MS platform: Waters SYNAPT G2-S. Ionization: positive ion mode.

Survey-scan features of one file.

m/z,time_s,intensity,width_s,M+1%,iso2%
252.055,510,6.3e2,6,-,-
252.143,510,5.0e2,23,-,-
491.080,511,1.3e3,13,24,-
584.265,511,8.8e2,8,-,-
271.060,511,7.3e2,6,-,-
272.113,511,6.9e2,5,-,-
310.132,511,6.1e2,16,-,-
546.212,511,5.8e2,6,-,-
487.105,511,4.9e2,4,-,-
330.118,512,2.8e3,13,23,-
458.471,512,1.7e3,84,-,-
154.086,512,1.2e3,15,-,-
184.107,512,9.6e2,16,-,-
475.106,512,8.3e2,12,-,-
233.112,512,8.2e2,9,-,-
227.091,512,5.7e2,4,-,-
191.070,512,5.0e2,12,-,-
320.169,513,1.7e3,5,-,-
141.018,513,1.6e3,13,-,-
114.066,513,1.1e3,15,-,-
813.372,513,9.9e2,6,-,-
187.144,513,9.4e2,15,-,-
126.091,513,7.3e2,9,-,-
515.536,513,7.2e2,57,-,-
337.174,513,5.5e2,7,-,-
163.076,513,5.0e2,16,-,-
192.066,513,4.9e2,7,-,-
832.239,514,2.0e3,86,-,-
329.145,514,1.8e3,6,-,-
330.081,514,1.4e3,4,-,-
162.076,514,1.3e3,14,-,-
154.050,514,1.2e3,7,-,-
263.159,514,1.2e3,16,-,-
299.109,514,1.2e3,25,-,-
136.039,514,7.4e2,7,-,-
310.138,514,6.9e2,11,-,-
128.070,514,6.8e2,29,-,-
256.117,514,6.7e2,21,-,-
293.170,514,5.9e2,14,-,-
242.063,514,5.8e2,11,-,-
300.113,514,5.6e2,10,-,-
429.186,514,5.3e2,10,-,-
311.123,514,5.0e2,6,-,-
299.135,514,4.9e2,13,-,-
655.275,515,2.7e3,6,51,-
376.122,515,2.4e3,6,-,-
397.052,515,1.9e3,6,29,-
137.060,515,1.6e3,16,-,-
130.086,515,1.5e3,37,-,-
381.078,515,1.2e3,6,-,-
313.114,515,1.1e3,5,-,-
486.502,515,1.1e3,52,43,-
298.102,515,1.1e3,28,-,-
215.138,515,8.5e2,7,-,-
332.155,515,7.5e2,8,-,-
342.165,515,7.4e2,13,-,-
379.112,515,7.3e2,5,-,-
385.146,515,6.7e2,9,-,-
279.133,515,6.0e2,16,-,-
280.093,515,5.7e2,19,-,-
300.046,515,5.5e2,8,-,-
152.070,515,5.1e2,24,-,-
120.065,515,5.0e2,13,-,-
329.047,516,2.3e3,5,-,-
232.118,516,1.8e3,6,-,-
370.135,516,1.3e3,5,-,-
189.086,516,1.2e3,6,-,-
205.053,516,1.2e3,6,-,-
314.141,516,1.1e3,10,-,-
130.050,516,8.6e2,14,-,-
222.079,516,8.5e2,6,-,-
349.170,516,8.3e2,6,-,-
236.149,516,6.5e2,45,-,-
147.113,516,6.4e2,20,-,-
239.139,516,6.3e2,21,-,-
787.235,516,5.2e2,5,-,-
217.154,516,5.2e2,16,-,-
481.141,516,5.1e2,9,-,-
196.096,516,5.0e2,21,-,-
136.062,518,1.2e3,15,-,-
749.280,518,1.1e3,7,-,-
457.111,518,1.1e3,5,-,-
219.097,518,7.8e2,10,-,-
112.075,518,7.0e2,6,-,-
259.165,518,5.7e2,16,-,-
237.159,519,1.1e3,15,-,-
483.244,519,6.7e2,11,-,-
375.052,520,2.7e3,13,13,-
546.217,520,8.8e2,4,-,-
353.070,520,7.6e2,7,-,-
291.130,520,7.2e2,5,-,-
129.018,520,6.2e2,13,-,-
625.288,520,5.2e2,9,-,-
113.023,520,4.8e2,12,-,-
279.154,521,1.8e3,17,-,-
315.129,521,1.8e3,4,-,-
494.149,521,1.1e3,4,-,-
227.065,521,1.0e3,6,-,-
625.294,521,8.2e2,18,-,-
210.077,521,7.3e2,6,-,-
515.541,521,5.4e2,8,-,-
187.071,521,5.3e2,12,-,-
396.213,521,5.2e2,11,-,-
253.154,522,7.9e2,29,-,-
459.161,522,5.7e2,5,-,-
497.117,522,5.2e2,11,-,-
182.092,522,5.2e2,18,-,-
228.098,523,1.5e3,10,-,-
284.160,523,6.4e2,16,-,-
489.171,523,5.1e2,12,-,-
342.118,524,2.3e3,19,-,-
215.139,524,1.6e3,5,-,-
292.102,524,1.1e3,8,-,-
246.097,524,9.0e2,6,-,-
835.238,524,7.5e2,28,-,-
382.196,524,7.1e2,4,-,-
243.134,524,5.9e2,28,-,-
204.086,525,8.3e2,17,-,-
208.060,525,5.1e2,9,-,-
368.181,526,1.2e3,7,-,-
338.086,526,9.8e2,4,31,-
227.111,526,8.8e2,19,-,-
162.055,526,7.0e2,5,-,-
288.118,526,4.9e2,24,-,-
833.239,527,1.8e3,32,-,-
255.103,527,1.3e3,19,-,-
273.144,527,8.8e2,17,-,-
292.156,527,8.0e2,6,-,-
242.102,527,7.2e2,9,-,-
527.196,527,6.7e2,12,37,-
724.335,527,6.4e2,6,-,-
110.024,527,4.8e2,4,-,-
280.102,527,4.8e2,13,-,-
243.097,528,1.2e3,31,-,-
310.169,528,1.2e3,14,-,-
365.105,528,1.1e3,18,-,-
384.093,528,7.4e2,9,-,-
106.050,528,7.0e2,5,-,-
375.222,528,5.6e2,17,-,-
319.149,529,1.5e3,9,-,-
258.108,529,7.7e2,11,-,-
122.023,529,6.5e2,7,-,-
168.029,529,5.3e2,5,-,-
275.134,530,7.2e2,14,-,-
384.089,530,7.1e2,7,-,-
238.154,530,6.2e2,12,-,-
353.161,530,5.4e2,8,-,-
247.092,530,5.0e2,17,-,-
241.082,530,4.8e2,9,-,-
231.097,531,2.0e3,6,-,-
254.150,531,2.0e3,12,-,-
533.217,531,8.2e2,6,-,-
228.170,531,7.9e2,15,-,-
277.139,531,6.6e2,10,-,-
274.103,532,2.0e3,12,-,-
217.082,532,1.6e3,6,-,-
115.086,532,1.5e3,15,-,-
262.103,532,1.2e3,8,-,-
235.093,532,1.2e3,5,-,-
144.065,532,1.2e3,12,-,-
514.082,532,1.0e3,6,-,-
198.087,532,6.7e2,13,-,-
122.026,532,5.7e2,9,-,-
739.260,532,5.0e2,7,-,-
342.139,534,1.7e3,7,-,-
151.983,534,1.3e3,14,-,-
270.063,534,1.2e3,8,-,-
259.128,534,1.0e3,12,-,-
543.238,534,7.6e2,13,-,-
173.055,534,7.5e2,19,-,-
244.093,534,6.2e2,17,-,-
745.197,534,6.1e2,8,-,-
290.095,534,4.8e2,11,-,-
253.093,535,1.9e3,9,-,-
213.048,535,9.0e2,12,-,-
156.077,535,7.8e2,11,-,-
110.071,535,4.8e2,10,-,-
487.163,536,2.3e3,18,29,-
254.077,536,1.9e3,11,13,-
127.039,536,1.5e3,10,-,-
504.190,536,1.2e3,14,25,23
496.127,536,8.7e2,6,36,-
247.140,536,7.2e2,12,-,-
289.150,537,1.5e3,19,-,-
505.174,537,1.3e3,13,-,-
610.280,537,1.2e3,15,34,-
259.140,537,1.1e3,13,-,-
225.123,537,1.1e3,22,-,-
256.092,537,9.3e2,4,-,-
288.166,537,6.8e2,26,-,-
289.091,537,6.7e2,18,-,-
796.280,537,6.1e2,4,-,-
275.106,537,6.1e2,12,-,-
260.087,538,1.9e3,5,-,-
278.123,538,1.9e3,4,-,-
278.087,538,1.5e3,7,-,-
206.066,538,1.3e3,4,-,-
568.149,538,1.1e3,4,-,-
225.086,538,1.1e3,10,-,-
480.134,538,1.1e3,4,-,-
